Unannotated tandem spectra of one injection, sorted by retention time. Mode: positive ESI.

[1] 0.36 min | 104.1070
{58.066, 17}
{59.074, 2}
{60.080, 27}
{104.104, 100}

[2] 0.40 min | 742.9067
{136.940, 13}
{218.943, 19}
{284.968, 11}
{292.876, 10}
{300.945, 38}
{316.917, 21}
{324.902, 9}
{382.950, 8}
{398.928, 12}
{448.801, 9}
{464.955, 24}
{480.931, 33}
{546.950, 15}
{562.927, 49}
{578.898, 21}
{644.920, 34}
{683.145, 7}
{742.909, 100}

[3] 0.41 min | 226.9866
{55.059, 5}
{81.072, 3}
{84.047, 4}
{93.073, 4}
{114.090, 19}
{123.079, 4}
{128.063, 4}
{133.090, 4}
{144.155, 5}
{149.090, 9}
{167.116, 9}
{192.980, 6}
{209.124, 8}
{209.152, 10}
{209.167, 6}
{210.114, 4}
{210.985, 6}
{226.987, 100}

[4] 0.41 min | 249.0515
{107.084, 1}
{133.059, 1}
{136.972, 1}
{140.072, 1}
{143.085, 3}
{150.969, 8}
{159.087, 1}
{166.132, 1}
{166.951, 24}
{189.090, 2}
{193.119, 6}
{214.138, 2}
{214.155, 3}
{231.056, 2}
{231.136, 3}
{232.125, 3}
{249.052, 100}

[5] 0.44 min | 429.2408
{88.112, 2}
{119.084, 2}
{133.065, 2}
{249.047, 2}
{249.064, 2}
{265.084, 1}
{325.101, 4}
{331.073, 5}
{331.148, 3}
{331.213, 3}
{347.081, 2}
{347.118, 1}
{347.146, 1}
{368.930, 3}
{412.186, 1}
{412.233, 3}
{412.301, 4}
{429.234, 100}

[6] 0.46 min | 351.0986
{59.061, 3}
{84.086, 2}
{88.115, 3}
{104.992, 1}
{127.093, 1}
{186.998, 1}
{250.155, 1}
{253.120, 2}
{253.174, 2}
{268.124, 1}
{269.072, 1}
{269.115, 3}
{291.135, 2}
{309.154, 1}
{309.188, 5}
{333.210, 3}
{333.267, 5}
{351.103, 100}

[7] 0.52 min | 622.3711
{219.174, 80}
{387.180, 12}
{404.205, 4}
{622.370, 100}

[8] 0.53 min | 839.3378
{425.136, 35}
{453.166, 100}
{839.338, 13}

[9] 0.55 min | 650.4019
{119.086, 5}
{219.174, 62}
{415.211, 21}
{432.240, 4}
{650.404, 100}

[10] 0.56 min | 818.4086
{119.086, 10}
{281.138, 6}
{387.181, 29}
{404.207, 19}
{415.212, 100}
{432.238, 52}
{818.410, 27}

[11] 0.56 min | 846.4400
{119.085, 15}
{135.080, 7}
{281.138, 16}
{295.118, 6}
{397.201, 6}
{415.210, 100}
{432.237, 55}
{846.440, 19}

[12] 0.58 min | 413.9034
{88.114, 90}
{88.123, 20}
{100.112, 22}
{102.126, 12}
{119.080, 4}
{119.091, 18}
{121.100, 11}
{133.063, 15}
{149.022, 8}
{263.128, 73}
{285.144, 6}
{397.044, 100}
{397.206, 30}
{397.236, 13}

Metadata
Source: Homo sapiens
Method: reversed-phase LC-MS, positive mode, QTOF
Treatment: rest
Material: plasma
Clinical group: healthy control
Data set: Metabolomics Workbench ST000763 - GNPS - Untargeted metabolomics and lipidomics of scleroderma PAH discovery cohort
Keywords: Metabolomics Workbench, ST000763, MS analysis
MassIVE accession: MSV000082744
